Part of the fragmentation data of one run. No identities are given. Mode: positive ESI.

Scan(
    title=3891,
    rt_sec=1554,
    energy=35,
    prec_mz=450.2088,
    mz_array=[218.1973,303.1527,365.1476,432.2251],
    intensity_array=[9,2,100,2]
)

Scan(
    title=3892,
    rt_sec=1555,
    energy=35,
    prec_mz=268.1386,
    mz_array=[88.9001,135.9802,208.2385,212.1548,214.9545,222.1428,226.1941,226.9394,232.1851,233.0383,240.2943,250.1546,251.0134,252.1901],
    intensity_array=[19,14,5,100,5,16,6,7,14,26,5,59,42,12]
)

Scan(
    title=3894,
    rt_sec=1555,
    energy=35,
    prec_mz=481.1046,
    mz_array=[199.1079,334.0724,335.0930,352.0804,463.1360],
    intensity_array=[1,2,2,100,8]
)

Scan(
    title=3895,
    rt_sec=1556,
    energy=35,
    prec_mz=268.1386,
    mz_array=[89.0213,135.9465,169.9825,212.1316,222.1626,223.8459,226.0905,226.9702,232.0296,232.9516,240.2092,250.1174,251.0083,252.2112],
    intensity_array=[17,17,7,100,8,7,5,7,8,27,6,58,39,7]
)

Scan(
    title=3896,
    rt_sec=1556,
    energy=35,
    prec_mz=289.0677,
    mz_array=[160.1037,203.2449,203.9630,227.0708,228.1426,234.2804,242.2787,243.1381,248.0411,253.0055,261.1180,266.0698,270.2971,271.1115],
    intensity_array=[14,21,13,13,10,10,18,15,14,13,13,13,46,100]
)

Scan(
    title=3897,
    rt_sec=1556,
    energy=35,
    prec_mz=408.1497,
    mz_array=[211.0891,228.2558,229.0493,246.1950,269.2072,305.9305,320.2718,362.0117,364.1872,371.2635,372.0013,381.2786,390.1847,398.7940],
    intensity_array=[100,2,3,5,2,3,3,5,3,3,5,3,9,6]
)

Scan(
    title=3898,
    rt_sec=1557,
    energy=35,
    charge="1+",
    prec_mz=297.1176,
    mz_array=[134.9583,163.1841,213.2020,224.9513,237.1570,237.8572,251.1199,253.1163,255.0731,256.0560,278.2001,279.1957,281.0960,288.1639],
    intensity_array=[17,19,12,13,20,11,42,14,10,25,13,100,20,13]
)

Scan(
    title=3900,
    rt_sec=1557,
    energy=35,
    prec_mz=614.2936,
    mz_array=[378.0778,381.2932,422.0570,452.1767,453.7291,482.4299,494.4172,498.3650,509.3455,533.3411,552.4924,595.9192,602.2064,604.4923],
    intensity_array=[36,60,28,68,33,33,27,40,26,26,31,100,33,60]
)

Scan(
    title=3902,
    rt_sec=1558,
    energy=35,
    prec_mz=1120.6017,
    mz_array=[779.4128,889.8678,894.9258,990.2764,1102.4446],
    intensity_array=[59,81,34,100,32]
)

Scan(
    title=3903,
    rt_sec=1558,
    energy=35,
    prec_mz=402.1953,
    mz_array=[127.0188,145.0144,162.8734,222.2770,222.9092,240.2073,270.2472,288.8037,324.8755,356.1355,366.6612,367.3090,384.2685,385.1754],
    intensity_array=[5,19,33,23,100,11,17,6,47,7,7,4,44,30]
)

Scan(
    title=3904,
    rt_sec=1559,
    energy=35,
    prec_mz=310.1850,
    mz_array=[125.9075,163.8772,181.1521,195.0093,213.0670,219.9782,250.1260,264.1099,282.0649,283.1790,289.2730,292.0505,293.1327,300.7909],
    intensity_array=[5,3,7,4,18,3,7,9,3,3,3,100,10,6]
)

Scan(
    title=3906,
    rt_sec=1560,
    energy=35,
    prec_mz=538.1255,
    mz_array=[181.0156,231.1339,306.0977,317.0304,334.0988,409.1613,463.1284,479.9963,520.1966],
    intensity_array=[1,6,9,5,100,76,1,2,12]
)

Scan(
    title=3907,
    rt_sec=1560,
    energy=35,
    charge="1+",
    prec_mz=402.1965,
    mz_array=[144.8867,162.8501,222.7453,240.0916,263.1903,269.0393,270.1957,320.8177,324.9515,371.7501,383.6909,385.3319,393.0168,393.8647],
    intensity_array=[9,21,100,6,3,3,5,4,55,3,11,5,3,14]
)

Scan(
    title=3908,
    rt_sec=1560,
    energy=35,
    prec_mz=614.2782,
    mz_array=[318.9553,392.0023,406.3739,410.1477,437.7535,476.5051,481.5043,482.1670,485.3666,498.2644,552.4427,570.3004,597.3159,604.8071],
    intensity_array=[29,35,24,45,53,31,100,98,58,26,39,57,24,45]
)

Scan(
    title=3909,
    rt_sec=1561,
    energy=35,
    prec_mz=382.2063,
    mz_array=[166.9847,202.1880,213.1764,214.2340,220.1704,236.8808,291.9507,293.1275,310.3092,328.7181,338.6685,346.6797,364.1603,365.0544],
    intensity_array=[54,15,100,42,22,11,19,26,16,15,24,29,61,21]
)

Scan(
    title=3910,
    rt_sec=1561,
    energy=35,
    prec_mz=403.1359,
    mz_array=[162.7997,187.0508,205.0161,222.8968,223.9258,239.9393,241.0495,270.2153,282.1770,325.0418,326.1431,357.3077,385.1573,393.9691],
    intensity_array=[8,9,13,50,18,8,8,15,12,27,8,10,62,100]
)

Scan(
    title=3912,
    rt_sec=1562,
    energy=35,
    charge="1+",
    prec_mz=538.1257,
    mz_array=[231.0172,305.9970,317.0244,334.0442,409.0514,463.1808,520.2458],
    intensity_array=[7,11,4,100,69,2,11]
)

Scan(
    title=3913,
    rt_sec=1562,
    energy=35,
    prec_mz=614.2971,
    mz_array=[437.9199,451.2570,481.9969,484.7255,495.2246,525.7754,548.3725,567.1390,570.4472,578.3810,581.2476,587.9372,590.7707,596.0906],
    intensity_array=[20,25,45,32,21,33,22,29,43,19,21,73,25,100]
)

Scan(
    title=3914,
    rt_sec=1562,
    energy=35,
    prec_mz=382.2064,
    mz_array=[149.1205,167.0389,213.0779,214.1426,220.1650,266.3074,292.9223,310.1902,311.2830,328.7450,335.9663,363.6852,364.4030,373.1353],
    intensity_array=[27,81,100,33,24,25,42,32,13,27,28,16,60,45]
)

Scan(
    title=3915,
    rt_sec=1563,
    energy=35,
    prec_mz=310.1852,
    mz_array=[181.0824,195.0225,206.0461,213.1931,246.1750,247.1649,250.1749,263.9838,265.1903,273.8767,282.1997,283.0501,292.0240,293.0450],
    intensity_array=[7,6,3,17,3,3,8,5,4,4,3,4,100,11]
)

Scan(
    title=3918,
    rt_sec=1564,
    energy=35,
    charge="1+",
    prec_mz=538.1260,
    mz_array=[231.0368,232.1617,306.0713,307.1151,317.0534,318.1798,334.0320,335.1179,409.0528,410.1194,445.2686,520.2110,521.1927],
    intensity_array=[6,3,11,7,5,3,100,66,80,54,1,9,11]
)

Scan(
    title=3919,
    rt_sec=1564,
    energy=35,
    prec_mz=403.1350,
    mz_array=[222.8930,223.8732,241.1169,259.2055,270.2153,325.0319,326.0822,329.0284,353.1959,384.3139,385.1578,386.0224,393.7795,394.4391],
    intensity_array=[41,13,12,7,10,13,16,10,9,11,35,11,100,76]
)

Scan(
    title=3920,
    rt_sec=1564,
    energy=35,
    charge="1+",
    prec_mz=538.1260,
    mz_array=[231.0990,233.0836,306.1737,307.0697,308.1519,319.1745,334.0520,335.0828,336.0474,409.1989,410.1449,411.1309,521.2477,522.2585],
    intensity_array=[7,4,8,6,13,6,53,80,100,35,80,95,15,15]
)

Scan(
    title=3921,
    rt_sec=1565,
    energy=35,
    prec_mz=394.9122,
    mz_array=[166.0608,215.2031,232.2109,233.0523,247.1474,329.8919,330.7438,334.9850,349.0154,359.1165,363.9023,365.1507,376.2515,377.1206],
    intensity_array=[23,23,22,59,29,41,21,23,41,26,30,41,100,91]
)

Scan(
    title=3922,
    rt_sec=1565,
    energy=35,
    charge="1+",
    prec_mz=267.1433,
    mz_array=[189.0847,192.9706,205.2157,207.0603,221.1416,225.0945,225.9951,231.0432,237.1124,238.9243,240.2838,249.1848,257.8898,261.1028],
    intensity_array=[7,11,10,11,30,14,15,11,9,13,8,100,10,7]
)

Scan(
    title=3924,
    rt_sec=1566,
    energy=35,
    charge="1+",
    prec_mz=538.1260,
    mz_array=[231.0290,232.1104,306.0831,307.1146,317.0991,318.1476,334.0460,335.0847,409.1095,410.0964,520.2350,521.2619],
    intensity_array=[7,3,9,5,4,3,100,51,74,42,10,8]
)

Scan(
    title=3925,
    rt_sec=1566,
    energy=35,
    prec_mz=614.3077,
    mz_array=[318.1313,336.0244,348.2297,348.8983,378.2387,415.1954,462.2571,464.7563,481.4919,485.3448,493.3292,516.3395,547.3526,596.0577],
    intensity_array=[64,52,44,45,39,37,48,61,48,93,38,41,73,100]
)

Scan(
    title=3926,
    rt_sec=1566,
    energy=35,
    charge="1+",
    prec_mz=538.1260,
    mz_array=[231.0894,233.1679,306.0527,307.0713,308.0676,319.1403,334.0543,335.0526,336.1306,409.1218,410.1287,411.1792,521.2233,522.2612],
    intensity_array=[5,5,7,5,12,5,49,76,100,35,76,80,18,16]
)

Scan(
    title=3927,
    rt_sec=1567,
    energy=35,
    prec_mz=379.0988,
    mz_array=[144.1278,231.0110,231.9989,249.1371,276.9927,289.2219,302.9657,312.9003,332.2922,333.2061,334.2361,335.2086,360.3047,361.1794],
    intensity_array=[7,100,14,18,10,6,6,5,13,6,19,8,20,29]
)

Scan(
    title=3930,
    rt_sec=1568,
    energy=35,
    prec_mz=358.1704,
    mz_array=[115.0035,150.0093,151.0705,163.0822,195.8543,208.8713,226.0321,259.1795,269.1729,294.2793,294.9520,338.6529,340.2195,340.9664],
    intensity_array=[12,12,12,9,14,12,14,11,11,36,98,8,100,55]
)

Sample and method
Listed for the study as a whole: Petroselinum crispum, blank sample
Acquired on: LTQ-FT (Thermo Fisher Scientific)
Run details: treatment: cultivation shelf grown; organism: Petroselinum crispum; tissue: shoot; cultivar: Paramount
Study: LC-MS analysis of parsley
